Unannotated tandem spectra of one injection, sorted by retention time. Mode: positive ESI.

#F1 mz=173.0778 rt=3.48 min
124.9720 20
149.9351 12
173.0792 100

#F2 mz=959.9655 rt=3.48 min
260.9225 10
267.1424 8
414.9505 10
428.1216 11
442.4924 11
522.2393 9
588.7624 12
683.2142 14
693.9617 8
721.7536 9
808.7941 10
837.6276 11
846.7324 8
876.2289 10
902.0260 10
940.4164 14
950.2287 11
959.9756 100

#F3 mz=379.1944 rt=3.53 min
127.0744 12
174.0726 16
182.0672 14
218.0941 25
233.7868 15
234.8983 14
240.1176 14
263.8786 17
264.8767 15
271.1370 16
277.0958 40
294.9542 14
300.9848 14
314.8572 13
323.8629 15
328.1641 13
359.2475 13
379.1938 100

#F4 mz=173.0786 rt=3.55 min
98.8708 2
133.9768 6
173.0788 100

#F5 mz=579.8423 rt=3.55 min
89.0602 31
133.0864 75
144.0768 10
175.0960 9
177.1093 48
221.1387 11
254.1393 14
276.1490 10
283.1726 15
305.1591 11
327.2007 10
331.1701 10
568.8610 11
569.3568 10
571.3348 50
571.8245 33
577.3643 9
579.8387 100

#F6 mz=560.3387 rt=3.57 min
89.0603 79
90.0631 22
131.0695 48
133.0829 100
146.0916 22
177.1104 36
178.1105 46
199.1254 18
221.1379 41
239.1538 25
243.1486 22
265.1666 23
283.1735 20
349.8958 21
413.0044 18
425.8436 19
441.2685 26
529.1858 30

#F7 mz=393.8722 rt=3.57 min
89.0605 54
133.0843 100
177.1151 55
179.1231 19
196.0977 18
218.0940 27
225.0689 16
235.0745 16
251.0856 20
261.1061 16
265.1586 39
275.0542 16
283.1724 21
296.8304 17
321.1167 22
339.8454 24
373.1370 19
393.8742 63

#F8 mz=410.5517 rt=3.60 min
89.0611 100
139.0743 32
157.0227 33
173.0497 34
177.1214 38
188.1031 28
230.9344 46
239.1523 34
254.1461 39
262.1235 32
325.0983 35
327.2028 30
328.2033 30
350.8618 35
366.3697 34
395.3858 28
408.8801 34
408.9006 35

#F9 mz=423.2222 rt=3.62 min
89.0599 23
133.0853 59
137.0644 7
166.0880 11
174.0700 10
177.1120 25
188.1054 26
189.0456 10
207.0520 9
232.1319 9
233.0703 24
240.1189 8
257.8146 7
283.1805 12
303.1433 6
309.1642 6
362.9765 8
423.2238 100

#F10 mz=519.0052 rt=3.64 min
220.9752 18
249.1330 19
263.0779 20
339.9776 22
354.8024 22
437.8961 20
442.9229 15
446.9651 25
458.1056 20
480.5045 16
480.9778 17
481.0947 32
488.2559 18
498.4916 72
499.5067 20
507.5021 100
510.0175 34
517.2288 18

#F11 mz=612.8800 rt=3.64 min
89.0615 29
103.0397 30
117.0917 33
133.0857 100
135.1019 37
154.0771 65
158.0457 40
177.1107 53
195.1266 28
265.1746 37
283.1693 32
311.9131 31
328.0580 31
389.7796 37
443.9760 38
485.2002 43
503.7311 41
596.9930 32

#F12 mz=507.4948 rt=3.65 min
177.1106 17
218.1119 35
257.0835 17
259.0703 25
283.9641 26
340.8539 26
375.8250 25
392.8357 20
395.4856 16
415.4659 17
419.3583 22
433.9320 17
441.9992 17
445.1448 16
467.8167 20
498.4918 100
498.9941 17
499.5025 16

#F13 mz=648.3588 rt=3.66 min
89.0572 9
133.0857 35
166.0887 5
177.1113 28
178.1195 5
210.1234 4
221.1341 15
254.1432 8
327.2086 5
331.1849 6
347.1353 5
459.2697 4
543.2831 5
637.3858 11
645.3426 7
645.8788 26
646.3804 24
648.3606 100

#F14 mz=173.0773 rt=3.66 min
126.0453 11
148.0360 8
152.9581 9
156.9653 10
173.0780 100

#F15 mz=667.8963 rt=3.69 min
89.0609 22
133.0863 52
175.0905 13
177.1107 17
218.0999 13
241.9249 13
309.1915 14
332.1683 11
551.2801 11
581.4539 14
645.8468 12
655.7811 13
657.3705 14
657.9143 15
659.3910 39
659.8868 20
665.4228 26
667.8992 100

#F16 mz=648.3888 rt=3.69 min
89.0574 45
131.0663 36
133.0861 100
177.1144 90
208.1280 34
221.1357 55
239.1315 30
265.1815 29
282.8489 30
283.1765 30
309.2016 32
398.3849 33
415.2523 35
420.3265 35
441.2679 38
598.5451 32
616.5663 32
644.3344 30

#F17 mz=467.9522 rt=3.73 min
89.0598 54
102.0679 10
107.0727 8
117.0963 9
133.0854 100
134.0891 14
155.0999 9
175.0962 12
177.1137 49
199.1274 8
219.1180 8
221.1360 8
265.1653 11
283.1753 29
309.1860 9
327.1994 17
353.2176 8
415.2449 8

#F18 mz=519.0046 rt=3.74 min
186.9868 16
250.9172 13
262.1257 15
283.1799 13
329.9731 16
401.1299 19
404.4651 25
451.9956 14
454.8961 13
454.9301 18
497.2671 28
498.4896 16
501.9275 17
504.2570 22
507.4993 100
507.9930 18
508.0224 14
517.2208 17

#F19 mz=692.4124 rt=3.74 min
89.0626 40
107.0526 27
117.0930 28
133.0861 100
134.0886 22
147.1151 31
151.0981 24
177.1087 51
219.1424 27
265.1589 24
415.2557 27
464.0244 32
483.2606 25
499.3108 25
617.5845 23
658.2151 35
669.9171 23
686.9304 26

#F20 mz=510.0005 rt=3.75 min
115.0967 10
152.0753 14
153.0013 11
199.1064 10
254.0149 9
276.1565 14
315.0444 13
375.4564 11
432.1860 11
447.4591 13
456.8098 9
498.4870 98
498.9898 9
499.4851 12
504.6138 12
507.5002 100
507.9922 23
510.0014 16

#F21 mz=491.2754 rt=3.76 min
89.0597 100
131.0732 9
133.0849 55
146.0961 9
166.0883 9
174.0715 29
176.0977 9
177.1134 37
190.1214 9
191.0962 12
209.0654 9
221.1383 23
232.1245 11
239.1514 15
245.1471 9
254.1520 10
263.1374 10
469.7416 10

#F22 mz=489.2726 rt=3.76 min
89.0608 37
102.0660 14
111.0723 14
133.0862 100
155.0995 31
157.0852 14
166.0962 16
175.0928 28
177.1112 88
199.1243 14
212.9007 13
218.1010 14
221.1379 28
254.1467 38
283.1701 21
286.6925 18
327.2112 24
370.1699 14

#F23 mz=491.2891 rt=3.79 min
87.0463 23
89.0595 95
119.0554 19
130.0460 14
133.0851 100
146.0954 18
177.1115 83
199.1211 17
278.1005 16
304.0657 16
371.2238 20
394.8051 17
400.3378 15
402.0717 14
402.8364 15
429.9037 18
449.8503 21
461.8702 26

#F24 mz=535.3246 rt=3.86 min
89.0615 90
97.0634 15
133.0878 100
155.0959 15
176.0964 18
177.1103 25
188.0989 21
219.1214 24
222.1427 24
250.8191 15
284.1801 20
352.8571 16
431.7246 16
448.8728 15
468.8111 18
496.9021 16
503.1539 14
514.9692 14

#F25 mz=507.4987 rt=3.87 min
159.0400 10
235.0650 10
237.0622 9
334.8436 10
340.0849 10
379.9108 11
391.1906 9
395.4779 9
420.8848 9
456.9381 11
457.0201 9
460.5142 11
480.4860 13
495.8331 10
498.4935 47
499.0034 13
501.3469 9
507.4978 100

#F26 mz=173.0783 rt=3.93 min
80.9032 2
96.9388 11
105.0338 8
133.0632 10
139.1263 2
143.9824 10
152.9878 10
155.9926 8
156.9755 10
167.9468 8
173.0787 100

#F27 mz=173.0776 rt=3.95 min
112.9876 7
129.0516 7
131.9254 5
138.9660 7
149.9322 5
162.0499 9
173.0769 100

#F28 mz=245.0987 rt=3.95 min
134.0470 10
176.9695 4
229.0238 7
245.1001 100

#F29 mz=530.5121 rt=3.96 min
87.0434 72
95.0495 35
131.0516 31
133.0901 36
155.0990 45
177.1122 37
229.9192 41
272.8417 38
339.8035 34
364.2199 32
372.8318 38
399.8078 32
403.9421 31
478.2579 43
498.4975 34
507.4898 100
507.6195 36
508.0027 59

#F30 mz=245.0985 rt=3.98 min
95.0892 14
143.1405 2
188.9739 7
222.9405 10
234.1315 14
243.1226 7
245.0996 100

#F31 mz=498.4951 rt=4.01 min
89.0646 69
117.0869 55
133.0884 92
221.1338 89
229.9236 57
255.0730 57
283.1702 54
309.1852 52
349.1824 50
370.7289 70
392.1923 55
392.9616 62
417.2134 63
426.8016 50
438.2133 58
476.0359 73
478.9951 49
483.5792 100

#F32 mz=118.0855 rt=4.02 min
100.9975 9
118.0873 100

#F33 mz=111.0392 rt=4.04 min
79.0177 85
82.9994 49
88.0252 100
90.9491 24
95.0977 44
111.0408 56

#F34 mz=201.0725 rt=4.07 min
97.1037 9
114.8510 2
125.9828 4
145.0967 5
164.9734 8
182.9777 6
192.9985 3
201.0714 100

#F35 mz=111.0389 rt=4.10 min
79.0201 78
88.0240 100
97.0298 100
97.0692 3
98.0267 20
99.0148 55
100.0355 22
108.0194 33

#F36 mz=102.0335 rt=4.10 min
79.0186 44
84.9586 40
88.0231 89
88.0599 82
88.0807 39
91.0288 100
97.0274 95
98.0289 68

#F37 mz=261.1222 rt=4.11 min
157.0803 80
188.8236 55
207.0587 50
212.9202 100
214.2209 83
243.2283 50
243.9663 71

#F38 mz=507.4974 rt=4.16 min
177.1124 29
243.9796 23
312.9641 19
319.9317 26
321.8987 24
322.2057 30
332.0338 18
340.8510 18
392.3629 18
394.2194 19
395.4857 18
440.2391 26
452.7792 20
495.0988 24
498.5053 29
499.1285 19
503.5859 20
507.4962 100

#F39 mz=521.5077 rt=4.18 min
143.0358 23
181.0669 25
192.0765 20
229.9178 21
284.1315 22
311.0735 20
392.2097 21
413.4939 24
433.9464 45
443.0981 23
480.4744 24
498.4822 30
502.0109 20
505.2584 20
507.4936 100
508.0062 32
510.0056 23
519.1498 21

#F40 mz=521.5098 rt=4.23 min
88.0470 14
89.0620 18
133.0839 14
134.0883 13
212.1590 16
227.0646 14
247.9404 14
369.3889 15
433.9431 16
480.4863 21
489.9949 14
498.4921 62
499.4899 32
502.8219 20
507.5003 100
507.9936 26
510.1765 16
519.0207 21

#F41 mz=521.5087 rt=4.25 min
95.0117 10
133.0862 10
153.0061 10
177.1125 12
213.1012 11
321.9348 14
330.9738 9
395.4239 13
395.4872 20
427.8449 9
451.4944 15
487.7959 10
491.7740 9
498.4904 100
498.9835 13
507.4954 87
508.0008 16
510.5024 12

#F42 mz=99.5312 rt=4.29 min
79.0192 29
80.9915 30
86.0310 6
88.0225 100

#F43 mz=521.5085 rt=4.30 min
103.0752 14
208.0707 13
233.0701 13
243.1577 16
297.8705 15
310.2740 13
311.1964 13
344.8038 12
362.6925 14
377.4651 16
383.8228 14
412.1639 15
484.9414 15
498.4913 73
498.9986 17
507.4980 100
516.5086 19
519.3030 14

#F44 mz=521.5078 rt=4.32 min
91.0679 21
259.9293 18
330.9715 18
336.1323 20
342.8249 18
380.9461 15
422.7290 19
441.9853 14
460.3036 16
466.8551 22
479.5226 15
498.4890 27
499.1470 16
504.2136 17
507.4932 100
510.5298 22
510.7883 15
516.4919 21

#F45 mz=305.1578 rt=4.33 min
189.7747 7
205.0471 5
216.8846 32
242.9096 32
280.1239 24
305.1588 100

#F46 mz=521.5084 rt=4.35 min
95.0084 24
99.0808 17
129.0525 17
359.2522 18
377.6947 18
387.8428 17
397.8625 18
420.8480 19
480.4798 18
498.4902 70
499.4882 22
507.5024 100
508.0086 36
509.4929 18
510.8166 22
516.5039 33
519.0001 28
519.3204 27

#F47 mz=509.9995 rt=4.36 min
150.9707 24
207.1001 21
229.9177 28
247.9322 20
285.0146 22
320.9236 29
321.9275 28
339.9753 21
388.7979 26
404.4765 21
454.9331 24
480.4824 23
498.4946 86
507.3229 25
507.4991 100
507.5555 24
507.7611 23
507.9828 30

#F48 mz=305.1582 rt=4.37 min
87.0442 15
151.0251 12
194.8719 3
205.0787 11
229.0704 7
236.8792 16
260.9117 14
268.1586 5
285.2750 13
286.9314 7
287.0452 8
302.0956 3
303.1370 9
303.1683 8
305.1583 100

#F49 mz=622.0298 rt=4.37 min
143.1060 12
213.1102 15
249.1735 14
284.8926 17
356.9912 11
392.8808 12
407.1023 21
414.8186 14
429.1822 14
438.3485 12
479.2515 24
540.8188 19
549.4768 13
569.7967 12
618.4023 11
619.3907 18
620.4091 25
622.0240 100

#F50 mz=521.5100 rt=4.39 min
96.0168 16
186.9896 17
265.1644 14
317.8651 16
319.9514 13
332.3885 17
333.8786 18
404.4922 13
410.8411 15
451.4830 14
453.7887 14
480.4686 15
498.4989 100
507.4967 73
507.6108 17
507.6685 15
510.0048 20
520.0071 21

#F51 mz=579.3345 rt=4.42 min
143.1095 5
173.0538 6
173.1304 4
253.0736 4
321.0946 4
391.1996 5
418.8310 4
462.2901 3
482.8303 4
482.8777 4
493.2008 4
494.7814 5
503.1660 4
536.4780 4
539.2247 3
558.7111 5
572.2978 3
579.3333 100

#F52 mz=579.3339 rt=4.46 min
118.9768 2
190.9952 2
309.0268 2
336.7859 3
386.8947 2
388.9142 2
396.0051 2
447.8240 4
462.9997 2
467.8222 2
471.9492 2
482.3134 2
523.7902 1
526.8246 2
543.7346 2
556.5558 2
577.3439 3
579.3372 100

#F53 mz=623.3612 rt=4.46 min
254.9299 2
332.9445 2
343.2269 2
408.4437 2
410.3437 2
415.9639 2
447.7975 2
459.3095 2
489.4509 3
498.3091 3
510.4516 2
536.9968 2
537.7782 2
545.3699 2
586.8726 2
608.9476 2
620.3344 3
623.3616 100

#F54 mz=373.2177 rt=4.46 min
243.0998 10
273.2189 4
283.0485 11
316.3451 14
331.2122 9
338.8735 5
339.9019 8
371.1854 11
371.2371 5
373.2180 100

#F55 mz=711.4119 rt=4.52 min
137.0902 2
154.0583 2
257.1338 2
278.9925 2
373.9653 3
396.9206 2
401.3990 2
440.2477 2
459.3097 2
496.7784 2
519.2738 2
547.2648 2
548.4243 2
551.8011 2
649.0303 2
692.7932 3
693.4084 2
711.4140 100

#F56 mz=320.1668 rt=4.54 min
133.0679 16
226.0900 19
236.0314 13
237.1935 18
257.1141 25
261.0692 18
262.9660 31
270.1168 13
270.8841 23
279.2352 21
284.8990 21
299.0246 23
303.0632 14
303.2581 16
307.1131 19
311.1230 20
318.1967 18
320.1657 100

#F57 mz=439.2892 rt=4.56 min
83.0873 5
90.0658 5
103.0770 4
133.0840 5
145.0847 4
171.1368 100
172.1428 20
186.0332 5
237.8981 5
246.1398 4
263.1309 4
289.2059 9
333.2311 10
350.4068 4
358.2167 4
418.8901 4
433.2526 5
439.2937 25

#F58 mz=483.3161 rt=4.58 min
89.0591 2
101.0591 2
133.0878 5
171.1372 100
171.2210 2
172.1402 15
173.1458 2
175.1309 2
177.1075 3
305.8311 2
333.2292 3
336.2209 2
357.9477 2
377.2518 3
394.7610 2
446.8223 2
481.2772 2
483.3163 11

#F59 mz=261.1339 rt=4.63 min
109.1008 1
145.0526 3
154.0550 5
159.0418 2
167.0205 1
171.0305 1
171.1387 22
172.1436 3
189.0406 2
198.0809 11
199.0824 3
207.0527 7
217.0402 1
219.0580 5
233.0694 2
234.9591 1
237.0618 3
261.1336 100

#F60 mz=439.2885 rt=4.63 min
101.0622 3
133.0818 2
145.0884 6
171.1375 100
172.1414 18
177.1100 3
182.1116 2
189.1141 2
190.1217 3
245.1834 2
289.2006 3
327.9519 2
332.1624 2
343.3008 2
377.2769 2
378.2481 2
394.8425 2
439.2847 14

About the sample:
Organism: Homo sapiens
Acquired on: maXis
Method: C18 reverse phase, ESI positive, maXis
Extract: ethanol-water 1:1
Material: facial skin swab
Clinical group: healthy
Data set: Shiseido skin samples
Accession: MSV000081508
